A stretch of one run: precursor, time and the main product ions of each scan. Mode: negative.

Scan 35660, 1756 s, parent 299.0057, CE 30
217.0027,100
59.0139,12
87.0087,9

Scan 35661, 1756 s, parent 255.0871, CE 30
173.0458,100

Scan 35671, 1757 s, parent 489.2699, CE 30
59.0138,100
489.2734,73
106.0610,57
427.6897,57
95.1232,54
392.1070,53
308.6744,50
87.0090,50
357.2575,49

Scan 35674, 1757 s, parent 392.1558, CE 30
61.9884,100
55.1931,30
72.1614,30
345.9271,28
91.6310,27
370.7147,26
56.4300,25
90.2661,24
61.6175,23

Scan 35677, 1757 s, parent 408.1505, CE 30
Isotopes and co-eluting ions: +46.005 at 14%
61.9883,100
282.6729,22
313.6558,21
187.9288,21
100.7254,20
112.1032,20

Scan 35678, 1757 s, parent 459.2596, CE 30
59.0139,100
279.7765,39
75.4717,38
65.6995,36
81.2087,35
82.6419,34
77.5572,32
84.1431,31

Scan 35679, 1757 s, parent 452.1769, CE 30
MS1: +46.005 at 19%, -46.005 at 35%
61.9883,100
445.4132,22
418.3084,21
440.8109,20

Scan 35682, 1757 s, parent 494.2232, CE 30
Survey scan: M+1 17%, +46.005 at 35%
61.9882,100
59.0139,16
86.4244,16
66.2273,15
59.7568,15

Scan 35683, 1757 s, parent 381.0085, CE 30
217.0026,100
61.9883,36
59.0138,15
101.9613,14

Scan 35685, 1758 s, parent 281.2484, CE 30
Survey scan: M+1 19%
281.2486,100
281.1825,1
281.3302,1
281.1407,1

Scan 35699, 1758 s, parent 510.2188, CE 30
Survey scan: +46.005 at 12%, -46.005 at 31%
61.9885,100
140.1581,37
66.0054,29
106.9207,28

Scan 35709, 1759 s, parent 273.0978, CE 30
59.0139,100
213.0776,82
273.0998,62
87.0085,51
156.0470,31
130.1181,31
250.9360,30

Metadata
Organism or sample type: Caenorhabditis elegans
Acquired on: Thermo Orbitrap ID-X Tribrid
Medium: NGM plates with OP50, 51 mM NaCl
Method: negative mode lipidomics, C18
Material: whole worms (day 1 adults)
Genotype: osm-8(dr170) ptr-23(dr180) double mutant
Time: day 1 adult
Sample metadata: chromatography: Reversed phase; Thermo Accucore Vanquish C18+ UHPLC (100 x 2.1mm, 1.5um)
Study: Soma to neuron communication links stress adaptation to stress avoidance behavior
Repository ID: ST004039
